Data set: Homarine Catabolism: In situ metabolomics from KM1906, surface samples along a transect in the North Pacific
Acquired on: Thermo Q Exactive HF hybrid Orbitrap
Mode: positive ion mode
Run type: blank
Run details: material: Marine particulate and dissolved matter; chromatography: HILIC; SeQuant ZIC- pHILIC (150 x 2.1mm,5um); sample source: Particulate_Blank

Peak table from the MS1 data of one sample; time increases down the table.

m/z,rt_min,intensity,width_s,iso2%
149.014,5.83,4.0e4,12,-
384.403,5.83,3.8e4,59,-
209.154,5.83,3.5e4,66,-
125.096,5.83,2.6e4,59,-
73.077,5.85,1.2e5,4,-
87.056,5.85,6.8e4,4,-
140.986,5.85,4.7e4,6,-
158.165,5.85,4.4e4,13,-
227.295,5.85,3.9e4,13,-
68.050,5.85,2.6e4,9,-
91.051,5.85,2.5e4,27,-
297.042,5.86,3.8e4,5,-
164.136,5.86,3.7e4,57,-
157.170,5.86,3.6e4,97,-
273.127,5.86,3.0e4,77,-
112.062,5.88,8.7e4,22,-
290.269,5.88,7.8e4,76,-
285.200,5.88,5.6e4,77,-
212.165,5.88,4.4e4,72,-
208.170,5.88,4.1e4,24,-
400.888,5.88,3.5e4,64,-
437.346,5.88,2.7e4,28,-
100.113,5.89,1.4e5,182,-
158.118,5.89,3.9e4,26,-
286.213,5.89,3.8e4,48,-
397.166,5.89,3.2e4,32,-
126.092,5.89,3.0e4,7,-
271.275,5.91,5.6e4,289,-
202.144,5.91,3.6e4,31,-
227.201,5.91,3.5e4,13,-
191.164,5.91,3.0e4,8,-
120.081,5.91,3.0e4,7,-
198.128,5.92,3.1e4,13,-
195.027,5.94,7.8e4,27,-
391.961,5.94,6.2e4,91,-
425.267,5.94,3.7e4,19,-
112.095,5.94,3.5e4,46,-
420.332,5.94,3.5e4,62,-
170.027,5.94,3.2e4,92,-
335.978,5.94,3.0e4,59,-
86.097,5.94,3.0e4,15,-
211.169,5.94,3.0e4,25,-
154.086,5.94,2.8e4,65,-
180.982,5.96,4.3e4,53,-
82.053,5.96,3.4e4,63,-
284.295,5.96,2.9e4,65,-
474.894,5.96,2.5e4,54,-
104.037,5.97,2.8e4,50,-
195.123,5.99,4.4e4,33,-
357.968,5.99,4.0e4,23,-
128.107,6.00,2.7e4,54,-
227.289,6.03,2.5e4,34,-
94.546,6.05,6.7e4,18,-
270.038,6.05,2.7e4,34,-
103.956,6.05,2.5e4,25,-
313.144,6.06,1.3e5,459,-
343.296,6.08,1.0e5,170,-
200.128,6.08,3.7e4,80,-
663.454,6.08,3.3e4,35,-
292.115,6.08,2.7e4,22,-
166.098,6.09,1.4e5,289,-
87.056,6.09,1.2e5,5,-
151.097,6.09,1.1e5,4,-
89.072,6.09,9.2e4,6,-
103.087,6.09,9.2e4,4,-
85.077,6.09,8.8e4,7,-
127.087,6.09,8.3e4,6,-
125.082,6.09,8.2e4,5,-
102.067,6.09,8.1e4,7,-
99.056,6.09,6.4e4,9,-
126.066,6.09,6.2e4,4,-
195.088,6.09,5.6e4,9,-
144.077,6.09,4.2e4,6,-
184.108,6.09,3.2e4,18,-
109.076,6.09,2.8e4,66,-
216.160,6.09,2.8e4,23,-
99.092,6.09,2.7e4,29,-
161.096,6.11,7.4e4,76,-
216.095,6.14,3.6e4,21,-
241.155,6.15,1.0e5,172,-
369.429,6.15,2.6e4,18,-
344.299,6.15,2.6e4,27,-
227.176,6.17,4.5e4,29,-
213.160,6.17,2.5e4,17,-
95.050,6.18,4.2e4,7,-
93.045,6.18,2.7e4,19,-
94.546,6.20,7.4e4,8,-
314.147,6.23,3.7e4,23,-
256.166,6.23,3.0e4,64,-
128.144,6.32,1.2e5,31,-
94.546,6.37,6.2e4,12,-
128.954,6.37,4.6e4,113,-
155.118,6.37,2.6e4,33,-
95.050,6.39,4.2e4,8,-
195.081,6.42,4.1e4,84,-
141.114,6.43,8.9e4,30,-
120.081,6.43,2.5e4,9,-
69.045,6.45,9.7e4,50,-
97.040,6.45,6.9e4,17,-
96.056,6.45,6.5e4,11,-
120.056,6.45,5.3e4,10,-
85.051,6.45,4.7e4,9,-
95.050,6.45,4.5e4,11,-
111.056,6.45,4.3e4,28,-
107.061,6.45,4.1e4,8,-
84.056,6.45,3.7e4,18,-
159.022,6.45,3.1e4,11,-
137.057,6.45,3.0e4,10,-
144.081,6.45,2.9e4,12,-
106.066,6.45,2.7e4,8,-
111.067,6.45,2.7e4,20,-
216.095,6.46,3.4e4,22,-
123.055,6.48,4.0e4,19,-
197.129,6.48,3.7e4,31,-
140.126,6.52,3.1e4,66,-
70.041,6.52,2.6e4,17,-
137.046,6.57,3.6e4,26,-
98.091,6.59,4.2e4,23,-
227.183,6.59,3.9e4,84,-
233.915,6.60,2.5e4,43,-
172.153,6.62,2.8e4,58,-
131.163,6.62,2.5e4,45,-
384.359,6.65,4.2e4,62,-
240.142,6.66,9.5e4,87,-
188.128,6.66,3.6e4,40,-
110.060,6.68,2.5e4,47,-
95.050,6.69,4.7e4,7,-
141.114,6.72,1.0e5,17,-
144.077,6.72,3.4e4,34,-
82.538,6.75,6.1e4,19,-
211.108,6.75,3.2e4,39,-
300.977,6.75,3.2e4,39,-
144.102,6.80,7.4e4,20,-
132.078,6.80,2.7e4,10,-
182.067,6.82,8.9e4,32,-
243.043,6.82,2.8e4,22,-
155.107,6.82,2.8e4,17,-
227.284,6.82,2.6e4,18,-
94.546,6.83,9.8e4,31,-
329.280,6.83,6.3e4,78,-
199.093,6.83,3.6e4,33,-
262.144,6.83,3.4e4,93,-
138.091,6.83,2.5e4,27,-
286.118,6.85,2.8e4,15,-
261.121,6.86,7.5e4,98,-
85.052,6.86,2.8e4,10,-
152.071,6.86,2.6e4,16,-
236.074,6.88,3.0e4,38,-
208.181,6.88,2.8e4,11,-
297.041,6.88,2.8e4,9,-
225.207,6.89,1.4e5,123,-
238.108,6.89,8.0e4,26,-
128.076,6.89,5.0e4,17,-
124.004,6.89,3.0e4,15,-
88.051,6.92,3.4e4,40,-
214.180,6.92,2.9e4,54,-
140.143,6.94,4.8e4,109,-
377.054,6.94,3.9e4,13,-
184.064,6.95,1.1e5,17,-
60.058,6.95,5.8e4,38,-
270.039,6.95,3.1e4,11,-
85.337,6.95,3.1e4,7,-
76.076,6.97,1.2e5,16,-
420.241,6.97,3.6e4,10,-
228.015,6.97,3.1e4,36,-
213.160,6.97,3.0e4,8,-
398.994,6.97,2.8e4,5,-
261.243,6.97,2.7e4,75,-
408.202,6.98,1.1e5,15,-
128.070,6.98,4.3e4,22,-
147.081,6.98,3.9e4,52,-
84.929,6.98,3.5e4,10,-
89.108,7.00,1.2e5,82,-
67.042,7.00,4.9e4,5,-
227.278,7.00,4.4e4,29,-
126.159,7.00,3.9e4,21,-
422.111,7.00,2.9e4,7,-
87.137,7.01,7.8e4,17,-
294.206,7.01,4.1e4,78,-
94.546,7.03,1.4e5,10,-
273.089,7.03,4.6e4,30,-
438.061,7.03,4.2e4,15,-
66.035,7.03,3.8e4,45,-
165.991,7.03,3.4e4,15,-
226.211,7.03,3.0e4,29,-
226.205,7.03,2.8e4,11,-
85.077,7.04,4.5e4,10,-
475.298,7.04,2.9e4,13,-
412.087,7.06,4.4e4,11,-
310.045,7.06,3.1e4,15,-
158.075,7.06,2.7e4,15,-
193.134,7.06,2.6e4,17,-
97.065,7.06,2.6e4,7,-
232.092,7.07,6.3e4,12,-
116.045,7.07,5.9e4,12,-
89.060,7.07,3.6e4,26,-
97.017,7.07,2.6e4,20,-
139.030,7.09,1.4e5,17,-
336.326,7.09,9.7e4,18,-
99.038,7.09,9.5e4,12,-
